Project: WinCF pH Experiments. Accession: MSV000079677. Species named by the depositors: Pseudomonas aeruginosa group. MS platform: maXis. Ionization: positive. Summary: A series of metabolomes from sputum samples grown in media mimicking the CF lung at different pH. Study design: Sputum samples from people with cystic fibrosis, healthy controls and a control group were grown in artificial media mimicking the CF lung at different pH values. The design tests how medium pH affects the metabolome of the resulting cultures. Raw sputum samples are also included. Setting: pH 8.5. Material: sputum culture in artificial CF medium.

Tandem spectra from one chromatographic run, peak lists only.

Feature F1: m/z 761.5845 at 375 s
m/z: 86.0941; 105.0658; 121.1024; 125.0031; 184.0720; 185.0813; 209.1207; 217.0742; 293.2108; 355.0684; 358.1277; 367.2244; 420.0791; 457.1007; 529.2416; 548.9717; 663.6065; 741.2323
norm. int.: 11; 14; 10; 11; 100; 11; 13; 10; 12; 11; 10; 12; 11; 17; 10; 11; 11; 12

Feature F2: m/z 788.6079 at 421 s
m/z: 66.8861; 86.0946; 118.0806; 127.0134; 155.1759; 184.0726; 320.2437; 351.2166; 373.1865; 458.7079; 550.8355; 605.5397; 605.6226; 607.5368; 608.3995; 614.3663; 633.9624; 788.6113
norm. int.: 8; 8; 8; 8; 7; 100; 7; 8; 8; 11; 7; 15; 7; 8; 8; 7; 7; 13

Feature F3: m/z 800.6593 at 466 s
m/z: 142.9514; 184.0729; 264.2669; 265.2697; 282.2809; 356.3495; 368.3563; 459.3896; 590.5920; 602.5854; 603.5841; 604.5842; 620.5958; 620.6957; 621.5960; 782.6542; 783.6470; 784.6544
norm. int.: 13; 100; 86; 24; 13; 14; 13; 13; 21; 39; 30; 29; 22; 14; 27; 13; 20; 13

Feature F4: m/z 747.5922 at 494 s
m/z: 81.0785; 86.0959; 125.0074; 141.0917; 184.0718; 185.0785; 307.2520; 392.2834; 401.2954; 494.5581; 521.2820; 563.5089; 575.5058; 602.4227; 603.5365; 604.5401; 605.5485; 606.5572
norm. int.: 6; 5; 5; 5; 100; 11; 5; 4; 4; 6; 4; 5; 4; 5; 9; 10; 29; 9

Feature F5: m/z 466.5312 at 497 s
m/z: 91.0586; 134.0920; 140.0786; 145.0668; 189.1015; 200.0334; 203.1777; 204.9154; 211.0906; 225.0260; 242.2819; 243.3009; 255.2069; 284.1481; 299.0348; 330.2841; 427.3072; 466.5296
norm. int.: 14; 11; 16; 14; 14; 11; 11; 11; 11; 12; 14; 15; 12; 11; 12; 14; 11; 100

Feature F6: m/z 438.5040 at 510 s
m/z: 81.0699; 82.9420; 85.1012; 95.0844; 97.1012; 99.0937; 100.0736; 109.0998; 111.1210; 124.9967; 144.1188; 165.1272; 187.1479; 191.0596; 204.1124; 254.1405; 283.2294; 438.5042
norm. int.: 14; 13; 12; 13; 12; 12; 13; 13; 12; 12; 11; 12; 13; 12; 13; 11; 12; 100

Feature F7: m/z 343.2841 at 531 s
m/z: 98.9842; 124.9979; 127.1117; 135.1300; 139.1126; 177.1647; 179.1042; 181.1584; 184.0720; 184.1000; 211.1341; 221.1546; 245.2242; 256.2672; 264.2677; 265.2704; 279.2407; 323.1774
norm. int.: 14; 31; 12; 12; 13; 14; 15; 12; 100; 15; 15; 14; 14; 12; 72; 38; 12; 13

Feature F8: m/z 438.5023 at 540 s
m/z: 81.0659; 93.0825; 118.0870; 123.1120; 124.9917; 133.1020; 165.1213; 184.0733; 209.0742; 209.1317; 215.2539; 231.2111; 317.8398; 342.8770; 375.3282; 405.3750; 424.4325; 438.5031
norm. int.: 8; 8; 10; 7; 7; 8; 7; 9; 7; 7; 7; 9; 9; 7; 7; 7; 8; 100

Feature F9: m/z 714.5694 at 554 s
m/z: 133.0853; 165.1218; 184.0720; 186.0723; 187.1314; 315.2792; 447.3618; 508.5437; 559.2338; 575.5039; 577.5182; 578.5219; 617.5500; 697.5486; 701.4255; 703.5735; 704.5796; 714.5740
norm. int.: 28; 13; 100; 19; 12; 13; 14; 12; 14; 73; 91; 30; 12; 16; 12; 25; 15; 34

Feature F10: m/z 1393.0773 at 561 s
m/z: 184.0683; 228.2079; 508.5312; 512.1866; 533.3836; 691.4994; 703.5753; 704.5758; 704.8667; 705.5758; 724.5448; 725.5591; 725.6574; 742.5696; 747.3277; 815.5884; 928.5174; 932.6712
norm. int.: 10; 9; 8; 8; 8; 8; 100; 33; 9; 16; 9; 11; 9; 8; 9; 9; 10; 9

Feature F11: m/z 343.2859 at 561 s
m/z: 86.0996; 95.0822; 102.0859; 109.0870; 123.1144; 135.9613; 184.0727; 219.0673; 240.2309; 256.3143; 258.9753; 264.2693; 265.2771; 301.1469; 307.2548; 325.3132; 341.1682; 341.3592
norm. int.: 16; 12; 13; 13; 21; 12; 100; 13; 18; 14; 13; 40; 16; 12; 13; 37; 17; 20

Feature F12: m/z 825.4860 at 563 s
m/z: 184.0725; 185.0712; 204.0833; 211.1376; 264.2686; 267.0031; 268.0050; 305.9821; 306.9791; 521.5164; 550.4884; 552.4955; 631.6028; 645.4915; 687.6503; 822.6502; 823.6459; 825.4830
norm. int.: 100; 17; 22; 11; 12; 12; 10; 28; 21; 10; 13; 10; 10; 13; 14; 14; 30; 43

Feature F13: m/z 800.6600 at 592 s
m/z: 86.0934; 146.9799; 184.0732; 185.0783; 264.2689; 265.2689; 282.2728; 494.5735; 590.5804; 602.5784; 620.5879; 621.4828; 621.6082; 659.6021; 661.6028; 663.6304; 745.4814; 782.6497
norm. int.: 12; 20; 100; 16; 25; 15; 20; 16; 13; 29; 19; 15; 13; 12; 13; 14; 17; 24

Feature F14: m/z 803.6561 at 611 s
m/z: 146.9811; 184.0731; 185.0782; 227.1973; 264.2691; 265.2706; 283.9998; 453.5340; 466.5355; 494.5628; 522.5884; 602.5917; 603.5468; 621.4809; 621.5875; 661.6225; 662.6292; 745.4771
norm. int.: 11; 100; 10; 6; 6; 7; 7; 7; 10; 14; 8; 7; 6; 8; 10; 11; 6; 9

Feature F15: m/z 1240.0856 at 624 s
m/z: 97.0654; 184.0703; 495.5643; 628.1339; 628.5374; 732.5659; 733.2418; 746.6082; 758.5646; 759.5724; 760.5815; 761.5826; 762.5862; 780.5514; 782.5704; 783.5585; 786.5870; 808.5648
norm. int.: 6; 22; 6; 6; 6; 6; 6; 6; 100; 35; 31; 20; 11; 12; 6; 7; 8; 7

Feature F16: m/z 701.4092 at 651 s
m/z: 85.0955; 86.0978; 184.0736; 185.0801; 263.2442; 266.2911; 390.1843; 494.5635; 496.5754; 551.3358; 564.5057; 599.4850; 607.3806; 644.2702; 663.4785; 685.4280; 697.6362; 701.4044
norm. int.: 8; 13; 100; 9; 9; 14; 9; 10; 10; 17; 14; 10; 16; 10; 12; 11; 8; 55

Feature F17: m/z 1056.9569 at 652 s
m/z: 200.1806; 282.2664; 391.3450; 393.2803; 394.4078; 395.2025; 395.4098; 396.4229; 397.2451; 607.4952; 663.5561; 664.5552; 665.5608; 685.5386; 686.5502; 687.5437; 782.7094; 806.6897
norm. int.: 5; 5; 10; 7; 100; 8; 51; 13; 6; 5; 42; 9; 6; 10; 6; 6; 10; 5

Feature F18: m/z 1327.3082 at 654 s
m/z: 551.4899; 607.5811; 608.5807; 648.8245; 663.6588; 664.6608; 664.7704; 665.6617; 666.6699
norm. int.: 4; 6; 4; 5; 100; 51; 5; 12; 4

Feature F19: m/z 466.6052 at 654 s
m/z: 85.1120; 86.1089; 96.1034; 102.1093; 107.1006; 111.1291; 113.1476; 132.1196; 179.2116; 210.7941; 257.1429; 259.7283; 357.8506; 372.4601; 375.2892; 415.3154; 451.5379; 462.0579
norm. int.: 71; 86; 84; 100; 66; 78; 86; 66; 93; 71; 81; 72; 73; 73; 69; 77; 73; 69

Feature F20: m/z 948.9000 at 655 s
m/z: 166.1205; 285.1752; 289.1028; 289.2228; 290.3120; 495.3373; 513.3397; 551.4088; 552.4130; 607.4796; 608.4825; 609.4970; 663.5543; 664.5543; 665.5615; 685.5405; 781.6874; 948.8882
norm. int.: 10; 17; 9; 26; 9; 10; 8; 22; 10; 28; 27; 8; 100; 64; 19; 29; 8; 8

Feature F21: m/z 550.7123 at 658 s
m/z: 134.0806; 137.1504; 256.2989; 263.2807; 264.3066; 268.3238; 270.3224; 275.7041; 278.3213; 283.3082; 305.3781; 315.3274; 327.2715; 343.3162; 467.3979; 473.5035; 535.6453; 550.7108
norm. int.: 8; 11; 8; 8; 18; 9; 11; 10; 9; 8; 8; 8; 8; 9; 8; 9; 15; 100

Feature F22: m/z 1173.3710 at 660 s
m/z: 118.0717; 383.3597; 411.2739; 434.4400; 508.7371; 509.7439; 510.0067; 510.7208; 511.5987; 511.7179; 512.7240; 663.6568; 664.6494; 665.6642; 760.8204; 781.7864; 784.8387; 1173.3662
norm. int.: 5; 5; 5; 6; 100; 38; 6; 83; 9; 30; 7; 11; 7; 5; 6; 5; 7; 6

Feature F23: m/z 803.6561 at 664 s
m/z: 101.0750; 137.1043; 138.0979; 141.1021; 142.1229; 143.0817; 144.0752; 183.2139; 184.0726; 185.0735; 252.2658; 264.2748; 339.2924; 496.5698; 607.3816; 661.6033; 662.6140; 747.5054
norm. int.: 6; 6; 9; 5; 5; 9; 5; 6; 100; 10; 8; 6; 9; 6; 6; 12; 7; 11

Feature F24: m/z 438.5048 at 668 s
m/z: 85.0975; 99.0897; 121.1038; 138.0674; 144.9744; 164.0916; 179.1478; 180.0215; 184.2116; 231.1608; 240.2796; 242.2851; 277.1866; 298.3085; 335.4107; 349.3242; 377.3119; 438.5043
norm. int.: 11; 13; 11; 10; 10; 10; 10; 11; 10; 12; 10; 11; 10; 11; 10; 10; 10; 100

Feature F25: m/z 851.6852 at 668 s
m/z: 89.0595; 95.0800; 116.0871; 184.0730; 189.1134; 190.1237; 253.0822; 466.5298; 482.5280; 494.5780; 495.5732; 521.3292; 522.5970; 523.6115; 641.6154; 656.6451; 780.5527; 851.6787
norm. int.: 29; 25; 27; 87; 28; 26; 26; 28; 45; 35; 46; 28; 27; 38; 24; 39; 34; 100

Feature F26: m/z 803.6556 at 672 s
m/z: 86.0977; 146.9799; 184.0726; 186.0768; 239.1062; 355.2628; 480.5540; 494.5656; 495.5642; 508.5785; 522.5931; 634.3730; 661.6130; 689.6415; 704.6711; 748.4999; 800.8031; 803.6635
norm. int.: 10; 12; 100; 11; 9; 9; 11; 13; 9; 10; 31; 9; 9; 13; 11; 14; 9; 12

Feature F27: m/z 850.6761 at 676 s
m/z: 184.0742; 189.1162; 235.1641; 264.2647; 269.0004; 466.5275; 482.5293; 494.5637; 495.5659; 510.5753; 523.6023; 551.4992; 577.5214; 668.6198; 780.5321; 782.5464; 846.7006; 850.6758
norm. int.: 37; 10; 11; 10; 10; 12; 13; 18; 14; 11; 17; 11; 13; 14; 13; 12; 10; 100

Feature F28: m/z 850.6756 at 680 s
m/z: 169.1952; 184.0726; 198.1440; 297.2858; 409.3602; 482.5235; 495.5658; 520.2170; 522.6019; 523.5944; 576.5066; 577.5162; 597.4984; 780.5602; 782.5582; 794.5892; 848.5057; 850.6740
norm. int.: 8; 15; 7; 7; 7; 9; 14; 7; 7; 8; 7; 8; 7; 9; 7; 7; 9; 100

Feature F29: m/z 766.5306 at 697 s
m/z: 101.0702; 120.9618; 123.1184; 133.0881; 146.9814; 164.0089; 184.0725; 195.0023; 256.2244; 482.5278; 494.5605; 604.5172; 625.5148; 627.5334; 628.5295; 629.5480; 725.4982; 763.5999
norm. int.: 6; 6; 6; 10; 6; 13; 100; 6; 5; 6; 6; 8; 10; 9; 15; 6; 8; 7

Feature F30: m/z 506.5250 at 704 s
m/z: 98.9847; 135.0820; 159.1183; 235.1884; 240.2708; 241.2652; 256.2976; 268.2981; 269.2979; 277.1498; 282.3181; 372.7803; 397.8987; 429.4405; 459.3392; 503.4016; 503.5367; 504.5171
norm. int.: 43; 51; 48; 54; 100; 48; 89; 87; 72; 55; 93; 46; 44; 48; 48; 61; 44; 99
